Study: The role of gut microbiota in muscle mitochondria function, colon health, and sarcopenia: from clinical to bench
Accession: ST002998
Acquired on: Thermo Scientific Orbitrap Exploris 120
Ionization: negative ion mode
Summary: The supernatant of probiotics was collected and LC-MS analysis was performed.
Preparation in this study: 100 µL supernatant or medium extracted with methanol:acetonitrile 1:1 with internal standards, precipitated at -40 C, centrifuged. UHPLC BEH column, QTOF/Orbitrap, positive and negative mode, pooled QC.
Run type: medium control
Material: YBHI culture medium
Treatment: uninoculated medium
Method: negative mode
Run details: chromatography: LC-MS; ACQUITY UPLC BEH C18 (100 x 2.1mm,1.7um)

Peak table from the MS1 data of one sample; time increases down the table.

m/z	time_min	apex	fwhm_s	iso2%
357.3	1.15	2.3e5	4	-
96.0	1.15	2.2e5	8	-
327.2	1.15	2.1e5	13	-
466.3	1.15	1.7e5	4	-
119.0	1.16	1.6e5	14	-
376.2	1.17	1.4e6	5	-
130.1	1.17	9.9e5	15	-
167.0	1.17	7.6e5	10	-
401.1	1.17	7.1e5	5	-
269.2	1.17	4.9e5	7	-
349.1	1.17	4.5e5	13	-
98.0	1.17	3.0e5	15	-
419.3	1.17	2.2e5	9	-
247.1	1.17	2.2e5	11	-
439.2	1.17	1.9e5	8	-
392.1	1.17	1.9e5	6	-
375.2	1.17	1.5e5	11	-
313.1	1.19	1.8e6	5	-
353.0	1.19	1.5e6	5	-
484.1	1.19	1.2e6	5	-
270.1	1.19	1.0e6	5	-
375.1	1.19	8.9e5	5	-
213.1	1.19	6.9e5	3	-
178.1	1.19	5.4e5	10	-
189.0	1.19	3.2e5	15	-
288.0	1.19	2.6e5	17	-
209.1	1.19	1.6e5	5	-
191.0	1.19	1.5e5	11	-
318.0	1.19	1.5e5	7	-
448.2	1.19	1.4e5	5	-
356.3	1.20	1.5e6	13	-
329.2	1.20	1.1e6	9	-
86.0	1.20	9.2e5	25	-
139.0	1.20	6.8e5	13	-
71.0	1.20	5.3e5	15	-
242.1	1.20	5.3e5	5	-
174.0	1.20	4.8e5	5	-
384.1	1.20	3.6e5	7	-
105.0	1.20	3.5e5	9	-
99.0	1.20	3.0e5	13	-
259.1	1.20	2.9e5	15	-
143.0	1.20	2.3e5	13	-
332.1	1.20	2.2e5	5	-
350.1	1.20	1.8e5	9	-
326.2	1.20	1.4e5	8	-
267.1	1.21	2.2e6	7	-
348.0	1.21	8.9e5	9	-
141.0	1.21	8.0e5	7	-
75.0	1.21	4.9e5	13	-
556.2	1.21	4.0e5	5	-
83.0	1.21	3.9e5	11	-
473.2	1.21	2.5e5	5	-
432.1	1.21	2.5e5	4	-
159.0	1.21	2.3e5	15	-
239.1	1.21	1.4e5	11	-
184.1	1.22	2.5e6	5	-
224.1	1.22	1.7e6	5	-
252.0	1.22	9.4e5	9	-
253.1	1.22	5.2e5	6	-
101.0	1.22	4.8e5	17	-
377.2	1.22	4.6e5	10	-
406.1	1.22	4.4e5	4	-
188.0	1.22	3.7e5	9	-
73.0	1.22	3.7e5	13	-
445.2	1.22	3.7e5	5	-
179.1	1.22	3.6e5	10	-
124.0	1.22	3.0e5	7	-
155.0	1.22	2.8e5	10	-
283.3	1.22	2.8e5	13	-
121.0	1.22	2.8e5	16	-
132.0	1.22	2.6e5	15	-
246.1	1.22	2.3e5	5	-
256.2	1.22	2.2e5	5	-
308.1	1.22	1.8e5	12	-
448.2	1.22	1.6e5	3	-
116.1	1.23	5.7e5	11	-
291.1	1.23	3.9e5	16	-
241.2	1.23	3.5e5	9	-
261.1	1.23	2.5e5	11	-
359.1	1.23	1.7e5	3	-
326.2	1.23	1.4e5	3	-
438.1	1.24	2.2e5	3	-
163.1	1.24	1.7e5	7	-
376.2	1.25	2.0e6	6	-
305.1	1.25	8.1e5	9	-
421.2	1.25	7.1e5	4	-
228.0	1.25	6.4e5	3	-
357.3	1.25	3.2e5	7	-
423.2	1.25	2.9e5	3	-
268.1	1.25	1.9e5	3	-
299.1	1.25	1.5e5	11	-
471.3	1.25	1.4e5	6	-
465.2	1.25	1.4e5	10	-
392.2	1.26	6.6e5	3	-
447.1	1.26	2.1e5	5	-
146.0	1.26	2.0e5	15	-
414.1	1.29	1.2e6	4	-
378.1	1.29	8.0e5	4	-
331.1	1.29	6.3e5	19	-
434.2	1.29	1.7e5	5	-
482.1	1.30	3.8e5	3	-
400.2	1.30	1.8e5	13	-
391.1	1.31	5.1e5	5	-
487.1	1.31	4.9e5	4	-
600.3	1.31	3.0e5	3	-
620.3	1.31	1.8e5	4	-
405.1	1.32	4.7e5	9	-
495.1	1.32	2.7e5	5	-
181.1	1.32	2.5e5	7	-
430.0	1.32	2.3e5	7	-
446.1	1.32	1.6e5	8	-
153.0	1.32	1.4e5	6	-
480.2	1.33	3.2e5	3	-
230.1	1.33	2.9e5	14	-
306.1	1.34	1.2e6	6	-
301.1	1.34	1.0e6	10	-
110.0	1.34	3.6e5	8	-
339.1	1.34	2.4e5	4	-
269.1	1.37	4.9e5	7	-
143.0	1.37	1.7e5	4	-
220.0	1.39	1.1e6	5	-
222.0	1.39	5.1e5	4	-
451.3	1.40	1.0e6	5	-
333.1	1.40	8.0e5	5	-
411.1	1.40	5.6e5	5	-
152.9	1.40	3.8e5	3	-
485.3	1.40	3.1e5	14	-
422.2	1.40	3.0e5	9	-
150.9	1.40	3.0e5	3	-
471.3	1.40	2.0e5	5	-
319.1	1.40	1.8e5	3	-
341.1	1.40	1.5e5	9	-
329.1	1.41	2.9e6	4	-
392.2	1.41	1.3e6	6	-
148.0	1.41	1.1e6	7	-
365.2	1.41	1.0e6	5	26
199.0	1.41	9.2e5	9	-
410.2	1.41	8.2e5	5	-
412.2	1.41	7.7e5	13	-
217.0	1.41	5.5e5	8	-
108.9	1.41	4.4e5	11	-
253.0	1.41	4.1e5	9	-
226.0	1.41	3.7e5	5	-
251.1	1.41	2.3e5	3	-
274.1	1.41	2.0e5	3	-
318.1	1.41	2.0e5	3	-
94.9	1.42	2.1e6	22	-
150.0	1.42	4.3e5	5	-
321.1	1.42	3.1e5	3	-
228.0	1.42	2.6e5	5	-
358.1	1.43	2.3e6	7	-
437.2	1.43	1.7e6	5	-
342.2	1.43	1.1e6	11	-
374.2	1.43	8.7e5	9	-
291.1	1.43	7.4e5	3	-
250.9	1.43	6.1e5	9	-
439.2	1.43	5.8e5	5	-
394.2	1.43	4.6e5	10	-
389.1	1.43	3.7e5	5	-
452.3	1.43	3.6e5	7	-
248.1	1.43	2.3e5	5	-
273.1	1.43	2.2e5	3	-
129.1	1.43	2.0e5	4	-
75.5	1.44	6.0e5	4	-
436.1	1.44	3.7e5	9	-
544.3	1.47	1.9e6	4	-
541.2	1.47	1.7e6	5	-
360.1	1.47	1.3e6	7	-
258.0	1.47	1.1e6	21	-
402.1	1.47	7.7e5	3	-
359.1	1.47	5.0e5	9	-
108.9	1.47	4.8e5	7	-
414.2	1.47	4.6e5	9	-
293.1	1.47	4.0e5	7	-
309.2	1.47	3.1e5	7	-
75.0	1.47	2.6e5	8	-
180.1	1.47	2.5e5	12	-
221.0	1.47	2.3e5	8	-
235.0	1.48	1.5e6	7	-
193.0	1.48	1.4e6	3	-
75.5	1.48	1.2e6	4	-
231.0	1.48	6.2e5	11	-
198.1	1.48	5.3e5	7	-
99.0	1.48	5.2e5	10	-
290.1	1.48	4.6e5	5	-
204.1	1.48	4.4e5	10	-
195.0	1.48	4.3e5	7	-
76.0	1.48	3.8e5	6	-
262.1	1.48	2.9e5	25	-
380.2	1.48	2.7e5	4	-
312.2	1.48	2.4e5	9	-
238.0	1.50	1.7e6	15	-
234.1	1.50	1.5e6	10	-
351.1	1.50	3.5e5	7	-
266.1	1.51	8.8e5	5	-
373.1	1.51	4.7e5	11	-
177.0	1.51	4.7e5	12	-
270.1	1.51	4.3e5	9	-
289.1	1.51	4.1e5	11	-
242.0	1.52	2.4e6	5	-
